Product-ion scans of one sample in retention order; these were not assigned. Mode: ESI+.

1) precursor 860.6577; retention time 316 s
| mz | RA [%] |
| :--- | :--- |
| 89.0602 | 100 |
| 133.0869 | 59 |
| 843.6522 | 46 |
| 341.3466 | 35 |
| 177.1133 | 30 |
| 385.3716 | 20 |
| 131.0711 | 17 |
| 87.0447 | 14 |
| 844.6890 | 13 |
| 844.6465 | 13 |
| 309.2044 | 13 |
| 117.0910 | 11 |
| 221.1409 | 11 |
| 353.2339 | 11 |
| 104.1085 | 10 |
| 591.3666 | 10 |
| 167.1810 | 9 |
| 90.0628 | 9 |
| 265.1698 | 8 |
| 517.8170 | 8 |
| 592.3658 | 8 |
| 85.0986 | 8 |
| 547.3345 | 8 |
| 205.1465 | 7 |
| 386.3785 | 7 |
| 384.8579 | 6 |
| 203.1272 | 6 |
| 82.0760 | 6 |
| 197.2268 | 6 |
| 178.1160 | 6 |
| 108.0760 | 6 |
| 253.2880 | 6 |
| 127.1522 | 5 |
| 843.3613 | 5 |
| 97.1006 | 5 |
| 85.0656 | 5 |

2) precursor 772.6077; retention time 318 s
| mz | RA [%] |
| :--- | :--- |
| 89.0599 | 100 |
| 755.5989 | 92 |
| 133.0870 | 83 |
| 177.1134 | 56 |
| 341.3440 | 54 |
| 756.6045 | 38 |
| 221.1430 | 22 |
| 353.2231 | 20 |
| 87.0453 | 18 |
| 117.0924 | 16 |
| 197.2281 | 15 |
| 711.5775 | 14 |
| 429.4015 | 13 |
| 169.1981 | 12 |
| 385.3696 | 11 |
| 83.0842 | 10 |
| 298.3250 | 10 |
| 309.1920 | 9 |
| 219.1228 | 9 |
| 253.2923 | 8 |
| 130.0850 | 7 |
| 504.3369 | 7 |
| 712.5722 | 7 |
| 99.1198 | 7 |
| 310.1951 | 7 |
| 397.2379 | 7 |
| 505.7288 | 7 |
| 160.1113 | 7 |
| 268.3071 | 7 |
| 503.3164 | 7 |
| 414.2038 | 7 |
| 111.1149 | 7 |
| 296.2991 | 6 |
| 427.1858 | 6 |
| 473.4181 | 6 |
| 127.1452 | 6 |

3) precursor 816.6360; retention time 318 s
| mz | RA [%] |
| :--- | :--- |
| 89.0582 | 100 |
| 133.0873 | 97 |
| 799.6387 | 53 |
| 134.0856 | 45 |
| 117.0917 | 31 |
| 800.6310 | 31 |
| 386.3684 | 28 |
| 341.3506 | 27 |
| 177.1164 | 26 |
| 253.2921 | 25 |
| 178.1142 | 24 |
| 325.3327 | 24 |
| 548.3260 | 24 |
| 135.1038 | 23 |
| 311.1984 | 23 |
| 298.3163 | 22 |
| 393.7820 | 21 |
| 153.1631 | 21 |
| 222.1292 | 20 |
| 393.3323 | 20 |
| 655.5981 | 20 |
| 107.0733 | 20 |
| 731.6304 | 18 |
| 250.9379 | 17 |
| 385.3751 | 17 |
| 756.6142 | 17 |
| 312.1806 | 16 |
| 642.3600 | 16 |
| 371.3671 | 15 |
| 279.0294 | 15 |
| 812.8099 | 15 |
| 336.7932 | 12 |
| 592.3480 | 12 |

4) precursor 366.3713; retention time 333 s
| mz | RA [%] |
| :--- | :--- |
| 284.2927 | 100 |
| 366.3710 | 86 |
| 285.2991 | 31 |
| 88.0740 | 16 |
| 302.8700 | 10 |
| 155.9494 | 10 |
| 354.2798 | 9 |
| 83.0854 | 8 |
| 157.9583 | 8 |
| 158.9398 | 7 |
| 291.8950 | 6 |
| 114.0968 | 6 |
| 144.1367 | 6 |
| 98.0990 | 6 |
| 84.0881 | 6 |
| 140.9815 | 5 |
| 242.8699 | 5 |
| 320.8846 | 5 |
| 111.0803 | 5 |
| 307.9689 | 5 |
| 240.9624 | 4 |
| 301.8767 | 3 |
| 284.1528 | 3 |
| 217.0031 | 3 |
| 298.6777 | 3 |

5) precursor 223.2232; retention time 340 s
| mz | RA [%] |
| :--- | :--- |
| 150.1370 | 100 |
| 105.0412 | 38 |
| 149.1308 | 31 |
| 91.0564 | 23 |
| 108.0905 | 21 |
| 119.0823 | 21 |
| 79.0511 | 16 |
| 154.9952 | 15 |
| 81.0678 | 12 |
| 94.0737 | 12 |
| 142.9639 | 11 |
| 120.0915 | 10 |
| 223.2205 | 10 |
| 155.9772 | 9 |
| 92.0578 | 8 |
| 153.9558 | 8 |
| 93.9597 | 8 |
| 136.9828 | 8 |
| 107.0891 | 8 |
| 93.0695 | 8 |
| 155.9568 | 7 |
| 185.9547 | 7 |
| 213.9633 | 7 |
| 110.1008 | 7 |
| 96.0544 | 6 |
| 103.0540 | 6 |
| 105.0778 | 6 |
| 119.0571 | 6 |
| 156.9559 | 5 |
| 82.0741 | 4 |

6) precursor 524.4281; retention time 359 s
| mz | RA [%] |
| :--- | :--- |
| 524.4290 | 100 |
| 282.3136 | 36 |
| 364.3678 | 9 |
| 408.3384 | 5 |
| 124.0766 | 4 |
| 298.3172 | 4 |
| 170.0773 | 3 |
| 97.0632 | 3 |
| 112.0782 | 3 |
| 280.2931 | 3 |
| 281.3154 | 3 |
| 426.3524 | 3 |
| 316.1217 | 2 |
| 336.3321 | 2 |
| 189.0961 | 2 |
| 449.7015 | 2 |
| 283.3149 | 2 |
| 382.3622 | 2 |
| 473.8733 | 2 |
| 211.0969 | 2 |
| 124.1188 | 2 |
| 189.0156 | 2 |
| 322.3499 | 2 |
| 122.0931 | 2 |
| 197.2074 | 2 |
| 277.1806 | 2 |
| 206.0472 | 2 |
| 410.3522 | 2 |
| 291.2726 | 1 |
| 367.3672 | 1 |
| 109.0930 | 1 |
| 95.0828 | 1 |
| 159.0663 | 1 |
| 240.1595 | 1 |
| 159.0352 | 1 |
| 495.3496 | 1 |

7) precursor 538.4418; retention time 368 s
| mz | RA [%] |
| :--- | :--- |
| 538.4380 | 100 |
| 282.3130 | 30 |
| 282.2748 | 20 |
| 283.3148 | 11 |
| 299.3112 | 10 |
| 364.3493 | 7 |
| 298.3080 | 7 |
| 126.0898 | 6 |
| 314.1919 | 6 |
| 283.2797 | 6 |
| 282.2447 | 5 |
| 96.0900 | 5 |
| 479.2771 | 5 |
| 84.0809 | 4 |
| 426.2036 | 4 |
| 427.3619 | 4 |
| 422.3586 | 4 |
| 429.1401 | 3 |
| 95.0697 | 3 |
| 322.3125 | 3 |
| 284.9995 | 3 |
| 296.3271 | 3 |
| 339.3120 | 3 |
| 523.0463 | 3 |
| 124.0743 | 2 |
| 530.8284 | 2 |
| 461.3901 | 2 |
| 365.3605 | 2 |
| 287.1613 | 2 |
| 426.3512 | 2 |
| 100.0532 | 2 |
| 128.1024 | 2 |
| 308.3306 | 2 |
| 284.1704 | 2 |
| 315.0902 | 2 |
| 408.3347 | 2 |

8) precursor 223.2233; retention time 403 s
| mz | RA [%] |
| :--- | :--- |
| 150.1357 | 100 |
| 93.0702 | 55 |
| 149.1325 | 47 |
| 135.1160 | 26 |
| 109.0972 | 26 |
| 95.0842 | 25 |
| 206.2002 | 21 |
| 121.0960 | 20 |
| 119.0603 | 20 |
| 110.1047 | 17 |
| 107.0745 | 15 |
| 81.0716 | 12 |
| 108.0906 | 10 |
| 91.0540 | 10 |
| 151.1384 | 10 |
| 119.0853 | 9 |
| 105.0182 | 9 |
| 134.0690 | 8 |
| 82.0738 | 8 |
| 140.9305 | 8 |
| 205.1908 | 7 |
| 94.0721 | 7 |
| 95.9491 | 5 |
| 120.9192 | 5 |
| 105.0442 | 4 |

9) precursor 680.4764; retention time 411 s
| mz | RA [%] |
| :--- | :--- |
| 663.4539 | 100 |
| 495.2640 | 62 |
| 607.3908 | 53 |
| 551.3253 | 42 |
| 439.2008 | 38 |
| 664.4547 | 32 |
| 383.1368 | 26 |
| 496.2672 | 18 |
| 327.0763 | 16 |
| 608.3921 | 16 |
| 552.3346 | 11 |
| 440.2011 | 9 |
| 384.1399 | 7 |
| 251.0451 | 3 |
| 665.4651 | 3 |
| 307.1065 | 3 |
| 147.1145 | 3 |
| 441.2080 | 2 |
| 495.1744 | 2 |
| 663.3450 | 2 |
| 609.3979 | 2 |
| 607.2330 | 1 |
| 497.2728 | 1 |
| 383.0897 | 1 |
| 553.3425 | 1 |

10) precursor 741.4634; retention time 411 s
| mz | RA [%] |
| :--- | :--- |
| 663.4583 | 100 |
| 495.2682 | 74 |
| 607.3934 | 54 |
| 551.3320 | 48 |
| 439.2037 | 40 |
| 664.4619 | 31 |
| 383.1416 | 25 |
| 496.2691 | 23 |
| 608.3991 | 21 |
| 552.3408 | 14 |
| 327.0772 | 12 |
| 440.2068 | 11 |
| 251.0449 | 5 |
| 665.4683 | 5 |
| 609.3997 | 4 |
| 384.1451 | 4 |
| 147.1180 | 3 |
| 307.1101 | 2 |
| 497.2782 | 2 |
| 328.0828 | 2 |
| 553.3407 | 2 |
| 663.3790 | 2 |
| 685.4396 | 2 |
| 551.2765 | 1 |
| 552.2039 | 1 |
| 551.2106 | 1 |
| 496.1897 | 1 |
| 665.3941 | 1 |
| 496.0689 | 1 |

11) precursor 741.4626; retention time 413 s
| mz | RA [%] |
| :--- | :--- |
| 663.4584 | 100 |
| 495.2689 | 84 |
| 607.3970 | 52 |
| 439.2059 | 52 |
| 551.3331 | 49 |
| 664.4667 | 36 |
| 383.1438 | 33 |
| 496.2715 | 24 |
| 608.4026 | 21 |
| 327.0794 | 16 |
| 440.2100 | 15 |
| 552.3333 | 12 |
| 384.1515 | 7 |
| 251.0514 | 6 |
| 665.4660 | 6 |
| 307.1094 | 4 |
| 147.1180 | 4 |
| 497.2741 | 3 |
| 608.3517 | 3 |
| 328.0796 | 3 |
| 609.4072 | 2 |
| 553.3255 | 2 |
| 551.2305 | 2 |
| 496.2018 | 1 |
| 439.1394 | 1 |
| 363.1765 | 1 |
| 495.3327 | 1 |
| 685.4262 | 1 |
| 247.0677 | 1 |

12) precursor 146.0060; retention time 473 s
| mz | RA [%] |
| :--- | :--- |
| 134.9214 | 100 |
| 90.9489 | 94 |
| 118.9232 | 39 |
| 108.9593 | 31 |
| 95.0102 | 29 |
| 107.9754 | 28 |
| 133.9164 | 24 |
| 89.9391 | 22 |
| 116.9116 | 22 |
| 126.9717 | 18 |
| 115.9749 | 17 |
| 107.9554 | 16 |
| 105.9344 | 16 |
| 117.9755 | 16 |
| 100.9475 | 15 |
| 114.9271 | 14 |
| 123.9920 | 13 |
| 133.9431 | 13 |
| 109.9542 | 12 |
| 117.0061 | 12 |
| 104.0166 | 11 |
| 121.9143 | 9 |
| 88.9676 | 9 |
| 106.9237 | 8 |
| 112.9596 | 8 |
| 117.9452 | 7 |
| 120.9250 | 6 |
| 130.9644 | 6 |
| 136.9370 | 5 |

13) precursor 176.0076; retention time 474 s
| mz | RA [%] |
| :--- | :--- |
| 95.0101 | 100 |
| 104.0156 | 52 |
| 116.0066 | 43 |
| 86.0051 | 34 |
| 125.0112 | 20 |
| 146.0084 | 12 |
| 86.9940 | 9 |
| 107.0011 | 8 |
| 77.0011 | 5 |
| 96.0042 | 5 |
| 77.9911 | 5 |
| 79.0213 | 4 |
| 115.9796 | 3 |
| 117.0049 | 3 |
| 105.0157 | 3 |
| 120.0046 | 3 |
| 87.9967 | 2 |
| 97.9965 | 2 |
| 118.0008 | 2 |
| 95.1184 | 1 |
| 95.0964 | 1 |
| 103.9783 | 1 |
| 137.0025 | 1 |
| 81.9989 | 1 |
| 87.0114 | 1 |
| 109.0203 | 1 |
| 113.0228 | 1 |
| 89.9991 | 1 |
| 97.0019 | 1 |
| 154.9294 | 1 |
| 86.8969 | 1 |

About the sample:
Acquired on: Maxis II HD Bruker q-TOF
Study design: A spectral library of natural product standards from the NIH NGC collection, analysed by untargeted LC-MS/MS in positive ionization mode. Each run is a pooled well of pure compounds from a 96-well plate, so there are no experimental groups to compare.
Material: (3S,4R)-4-(hydroxymethyl)-3-[(1S)-1-hydroxy-5-methylhexyl]oxolan-2-one
Run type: standard
Dataset: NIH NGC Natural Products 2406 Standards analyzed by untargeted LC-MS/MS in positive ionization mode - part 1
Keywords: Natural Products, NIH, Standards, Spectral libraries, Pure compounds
